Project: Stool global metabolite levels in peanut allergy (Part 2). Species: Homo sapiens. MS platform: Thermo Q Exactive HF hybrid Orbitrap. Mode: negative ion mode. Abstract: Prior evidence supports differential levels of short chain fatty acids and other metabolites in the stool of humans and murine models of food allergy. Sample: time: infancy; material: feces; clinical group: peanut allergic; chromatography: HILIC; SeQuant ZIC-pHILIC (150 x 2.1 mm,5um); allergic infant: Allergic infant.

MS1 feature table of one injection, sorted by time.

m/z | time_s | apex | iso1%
228.0273 | 467 | 5.5e4 | -
88.0394 | 467 | 4.7e4 | -
267.0735 | 469 | 1.6e5 | 14
165.0409 | 469 | 1.3e5 | -
230.0667 | 469 | 8.3e4 | -
463.1246 | 469 | 6.9e4 | 32
121.0399 | 469 | 6.2e4 | -
197.0672 | 469 | 5.4e4 | -
245.0776 | 469 | 4.7e4 | -
192.0662 | 469 | 4.6e4 | -
139.0796 | 470 | 1.3e5 | -
117.0549 | 470 | 1.1e5 | -
191.0192 | 470 | 1.0e5 | -
879.2968 | 470 | 4.5e4 | 42
184.0973 | 470 | 4.3e4 | -
95.0605 | 472 | 1.1e5 | -
139.0805 | 472 | 1.0e5 | -
327.1308 | 472 | 6.0e4 | -
159.0656 | 472 | 5.3e4 | -
186.0766 | 472 | 4.6e4 | -
93.0335 | 473 | 3.0e5 | -
266.0896 | 473 | 1.0e5 | -
173.0562 | 473 | 7.9e4 | -
101.0598 | 473 | 7.4e4 | -
190.0716 | 473 | 5.9e4 | -
355.1034 | 473 | 5.8e4 | -
113.0234 | 473 | 5.5e4 | -
95.9791 | 473 | 5.0e4 | -
319.0670 | 473 | 4.8e4 | -
323.1243 | 473 | 4.6e4 | 52
387.0932 | 473 | 4.6e4 | -
113.0348 | 473 | 4.3e4 | -
202.0716 | 475 | 2.9e5 | -
99.0077 | 475 | 1.6e5 | -
231.1234 | 475 | 9.1e4 | -
123.9013 | 475 | 6.8e4 | -
131.0344 | 476 | 1.5e5 | -
317.0510 | 476 | 9.4e4 | 19
255.0510 | 476 | 7.3e4 | -
259.0459 | 476 | 6.8e4 | -
176.0557 | 476 | 5.9e4 | -
297.0979 | 476 | 5.6e4 | -
163.0237 | 476 | 4.3e4 | -
349.0928 | 478 | 1.9e5 | 21
117.0185 | 478 | 1.3e5 | -
290.1245 | 478 | 1.3e5 | -
315.0718 | 478 | 9.3e4 | -
323.1709 | 478 | 7.4e4 | -
244.0498 | 478 | 6.5e4 | -
251.1122 | 478 | 6.1e4 | -
278.1244 | 478 | 5.6e4 | -
166.9569 | 478 | 4.8e4 | -
142.0503 | 478 | 4.3e4 | -
231.0507 | 479 | 7.7e4 | -
122.0240 | 479 | 4.1e4 | -
201.0402 | 481 | 6.4e4 | -
228.0721 | 481 | 5.5e4 | -
129.0552 | 481 | 5.2e4 | -
226.0564 | 481 | 5.0e4 | -
309.0831 | 481 | 4.4e4 | -
173.0928 | 481 | 4.2e4 | -
144.0296 | 482 | 2.7e5 | -
152.0347 | 482 | 1.4e5 | -
191.0555 | 482 | 1.4e5 | -
116.0708 | 482 | 1.0e5 | -
289.1659 | 482 | 9.4e4 | -
305.0513 | 482 | 8.7e4 | -
169.0136 | 482 | 6.5e4 | -
205.0712 | 482 | 6.0e4 | -
247.0459 | 482 | 5.6e4 | -
356.0835 | 482 | 5.6e4 | -
182.0487 | 482 | 5.0e4 | -
334.9528 | 482 | 4.1e4 | -
203.0556 | 483 | 2.6e5 | -
205.0349 | 483 | 2.4e5 | -
131.0341 | 483 | 2.0e5 | -
130.0591 | 483 | 1.2e5 | -
117.0549 | 483 | 9.0e4 | -
159.0293 | 483 | 8.6e4 | -
126.0185 | 483 | 5.9e4 | -
178.0718 | 483 | 5.6e4 | -
377.1084 | 483 | 5.5e4 | -
264.0879 | 483 | 5.0e4 | -
229.1081 | 483 | 4.7e4 | -
288.0720 | 483 | 4.6e4 | -
143.0344 | 483 | 4.4e4 | -
128.0457 | 483 | 4.2e4 | -
241.1078 | 485 | 2.1e5 | 14
247.1084 | 485 | 1.5e5 | -
115.0756 | 485 | 1.4e5 | -
160.0610 | 485 | 1.1e5 | -
158.0454 | 485 | 1.1e5 | -
231.0871 | 485 | 8.1e4 | -
243.0509 | 485 | 7.9e4 | -
144.0783 | 485 | 6.9e4 | -
324.1085 | 485 | 6.4e4 | -
90.0267 | 485 | 5.6e4 | -
113.0347 | 485 | 5.5e4 | -
91.0386 | 485 | 4.1e4 | -
293.1046 | 486 | 1.0e5 | -
